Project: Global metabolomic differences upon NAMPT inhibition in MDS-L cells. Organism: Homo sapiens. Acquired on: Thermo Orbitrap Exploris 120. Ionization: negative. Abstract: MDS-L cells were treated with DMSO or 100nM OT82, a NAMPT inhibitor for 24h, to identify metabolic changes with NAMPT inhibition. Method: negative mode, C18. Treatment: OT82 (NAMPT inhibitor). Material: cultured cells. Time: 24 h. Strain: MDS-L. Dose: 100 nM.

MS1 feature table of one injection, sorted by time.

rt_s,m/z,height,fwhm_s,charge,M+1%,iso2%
53,232.966,3.3e5,5,-,-,-
53,102.957,2.5e5,3,-,-,-
53,320.971,1.9e5,3,-,-,-
53,344.932,7.0e4,5,-,-,-
53,134.047,7.0e4,14,-,-,-
53,320.914,6.9e4,5,-,-,-
53,450.922,6.2e4,3,-,-,-
53,540.913,5.7e4,2,-,-,-
53,368.919,5.4e4,4,-,-,-
53,338.930,5.4e4,4,-,-,-
53,306.937,4.3e4,3,-,-,-
53,100.934,4.2e4,3,-,-,-
53,494.923,4.1e4,3,-,-,-
53,342.895,3.6e4,4,-,-,-
53,460.925,3.4e4,3,-,-,-
53,334.086,3.3e4,2,-,-,-
53,510.897,3.1e4,3,-,-,-
53,168.067,3.0e4,4,-,-,-
53,556.886,2.7e4,2,-,-,-
54,180.067,1.7e5,2,-,-,-
54,182.989,1.5e5,5,-,-,-
54,272.958,1.4e5,4,-,-,-
54,302.948,1.1e5,4,-,-,-
54,248.939,8.5e4,5,-,-,-
54,87.045,7.7e4,10,-,-,-
54,306.956,4.8e4,3,-,-,-
54,328.901,4.0e4,5,-,-,-
54,215.033,3.9e4,3,-,-,-
54,436.907,3.5e4,2,-,-,-
54,213.094,3.3e4,3,-,-,-
54,422.949,3.2e4,2,-,-,-
54,385.964,3.1e4,5,-,-,-
54,400.977,2.8e4,5,-,-,-
54,318.055,2.6e4,2,-,-,-
54,94.981,1.4e5,19,-,-,-
54,170.080,8.8e4,2,-,-,-
54,104.954,8.0e4,4,-,-,-
54,198.075,7.7e4,4,-,-,-
54,252.083,7.2e4,2,-,-,-
54,372.927,7.0e4,4,-,-,-
54,410.904,6.5e4,3,-,-,-
54,164.978,6.5e4,6,-,-,-
54,392.938,6.1e4,4,-,-,-
54,172.958,5.0e4,2,-,-,-
54,244.963,4.7e4,4,-,-,-
54,376.907,4.4e4,3,-,-,-
54,180.952,4.3e4,5,-,-,-
54,412.920,3.4e4,4,-,-,-
54,206.929,3.4e4,4,-,-,-
54,127.038,3.4e4,3,-,-,-
54,244.906,3.2e4,6,-,-,-
54,158.939,3.0e4,2,-,-,-
54,186.939,2.7e4,6,-,-,-
54,270.942,1.5e5,5,-,-,-
54,162.960,1.4e5,5,-,-,-
54,220.945,1.3e5,4,-,-,-
54,164.957,1.3e5,11,-,-,-
54,262.929,9.0e4,5,-,-,-
54,176.984,8.1e4,7,-,-,-
54,258.913,8.1e4,7,-,-,-
54,310.935,7.3e4,5,-,-,-
54,420.933,6.4e4,3,-,-,-
54,188.046,6.3e4,2,-,-,-
54,188.939,4.9e4,5,-,-,-
54,326.909,3.9e4,4,-,-,-
54,357.969,3.0e4,2,-,-,-
54,158.962,2.9e4,4,-,-,-
54,78.959,3.2e5,15,-,-,-
54,222.937,1.9e5,6,-,-,-
54,100.986,1.7e5,7,-,-,-
54,74.962,1.3e5,9,-,-,-
54,190.955,9.8e4,4,-,-,-
54,228.932,7.4e4,5,-,-,-
54,240.947,6.5e4,6,-,-,-
54,136.962,6.3e4,10,-,-,-
54,340.916,4.9e4,6,-,-,-
54,300.953,4.7e4,4,-,-,-
54,288.932,4.3e4,4,-,-,-
54,160.936,4.2e4,1,-,-,-
54,458.910,4.1e4,2,-,-,-
54,198.963,3.7e4,3,-,-,-
54,264.926,3.0e4,5,-,-,-
54,236.931,2.8e4,7,-,-,-
54,220.914,2.7e4,5,-,-,-
54,426.878,2.6e4,3,-,-,-
55,102.957,1.7e5,4,-,-,-
55,113.024,7.9e4,17,-,-,-
55,156.965,7.0e4,5,-,-,-
55,224.934,5.8e4,6,-,-,-
55,84.009,4.1e4,52,-,-,-
55,208.921,3.9e4,4,-,-,-
55,178.934,3.6e4,5,-,-,-
55,256.927,3.5e4,4,-,-,-
55,218.950,3.4e4,4,-,-,-
55,306.919,3.3e4,4,-,-,-
55,220.919,3.1e4,2,-,-,-
55,368.893,3.0e4,3,-,-,-
55,171.139,3.0e4,53,-,-,-
55,388.901,2.8e4,3,-,-,-
55,260.910,2.7e4,6,-,-,-
55,138.999,2.6e4,3,-,-,-
55,180.926,8.9e4,6,-,-,-
55,121.030,8.5e4,9,-,-,-
55,118.952,7.3e4,9,-,-,-
55,238.911,6.5e4,7,-,-,-
55,278.903,3.5e4,3,-,-,-
55,330.917,3.5e4,3,-,-,-
55,122.968,3.3e4,4,-,-,-
55,306.898,3.0e4,2,-,-,-
55,244.898,2.9e4,3,-,-,-
55,286.916,7.3e4,5,-,-,-
56,115.040,8.6e4,36,-,-,-
56,76.959,5.1e4,7,-,-,-
56,198.892,2.6e4,4,-,-,-
56,154.928,1.1e5,7,-,-,-
56,198.918,2.9e4,9,-,-,-
56,274.887,2.9e4,8,-,-,-
57,216.928,6.9e4,11,-,-,-
57,156.925,3.9e4,12,-,-,-
57,182.923,2.6e4,6,-,-,-
57,204.971,2.4e5,3,-,-,-
57,94.925,1.4e5,5,-,-,-
58,132.946,3.1e4,7,-,-,-
58,194.947,4.0e4,14,-,-,-
58,98.967,3.1e4,13,-,-,-
58,96.960,9.1e4,6,-,-,-
58,129.056,1.4e5,7,-,-,-
60,65.999,3.2e4,4,-,-,-
60,109.041,7.2e4,9,-,-,-
60,209.046,2.7e4,2,-,-,-
60,92.928,2.0e5,22,-,-,-
60,129.056,1.9e5,5,1,8,-
60,176.936,2.7e4,8,-,-,-
61,194.906,3.0e5,15,-,-,-
61,121.030,9.8e4,3,-,-,-
61,96.922,2.9e4,10,-,-,-
61,195.906,4.7e4,15,-,-,-
61,132.946,2.6e4,2,-,-,-
61,68.014,1.7e5,11,-,-,-
62,307.112,1.1e5,3,1,21,-
62,101.036,3.9e4,52,-,-,-
63,89.024,1.3e5,28,-,-,-
63,133.014,2.6e4,12,-,-,-
63,96.960,1.1e5,5,-,-,-
63,135.895,4.7e4,17,-,-,-
63,162.982,3.1e4,4,-,-,-
64,178.051,2.8e4,4,-,-,-
64,134.895,3.8e5,18,-,-,-
64,136.892,1.3e5,19,-,-,-
64,68.014,1.7e5,8,-,-,-
64,97.041,1.2e5,22,-,-,-
64,174.947,4.6e4,34,-,-,-
65,127.040,2.7e4,1,-,-,-
65,121.030,8.8e4,3,-,-,-
65,283.029,3.6e4,11,-,-,-
65,203.023,4.8e4,6,-,-,-
66,127.040,3.5e4,2,-,-,-
66,124.040,6.4e4,16,-,-,-
66,201.026,3.2e5,16,1,15,-
66,126.905,6.3e4,16,-,-,-
66,176.950,3.6e4,9,-,-,-
67,211.929,6.1e4,50,-,-,-
67,203.023,5.0e4,9,-,-,-
68,164.072,3.1e5,15,1,11,-
68,120.032,1.2e5,17,-,-,-
68,187.010,9.1e4,13,-,-,-
68,127.040,2.8e4,2,-,-,-
69,155.002,1.1e5,21,-,-,-
69,124.040,6.0e4,1,-,-,-
69,166.994,9.2e4,10,-,-,-
69,87.009,8.6e4,22,-,-,-
69,96.009,4.3e4,56,-,-,-
69,125.036,3.2e4,21,-,-,-
70,109.041,7.7e4,15,-,-,-
70,192.959,2.8e4,16,-,-,-
70,96.960,1.1e5,17,-,-,-
70,159.015,2.8e4,8,-,-,-
70,117.929,1.2e5,19,-,-,-
71,174.955,1.2e5,7,-,-,-
71,124.040,7.1e4,5,-,-,-
71,127.040,3.2e4,4,-,-,-
71,254.959,3.0e4,17,-,-,-
72,212.910,6.0e4,30,-,-,-
72,213.908,7.4e4,36,-,-,-
72,218.958,4.8e4,41,-,-,-
72,94.030,3.4e4,3,-,-,-
73,115.051,1.5e5,26,-,-,-
73,284.991,3.2e4,22,-,-,-
73,73.041,2.8e4,43,-,-,-
73,101.061,7.8e4,29,-,-,-
73,114.020,5.3e4,63,-,-,-
73,85.004,7.6e4,18,-,-,-
73,176.950,4.8e4,6,-,-,-
73,188.972,4.4e4,21,-,-,-
73,369.925,3.0e4,39,-,-,-
73,214.906,2.7e4,30,-,-,-
74,202.987,2.6e5,41,-,-,-
74,299.006,7.2e4,18,-,-,-
74,210.931,5.6e4,31,-,-,-
74,174.992,1.4e5,16,-,-,-
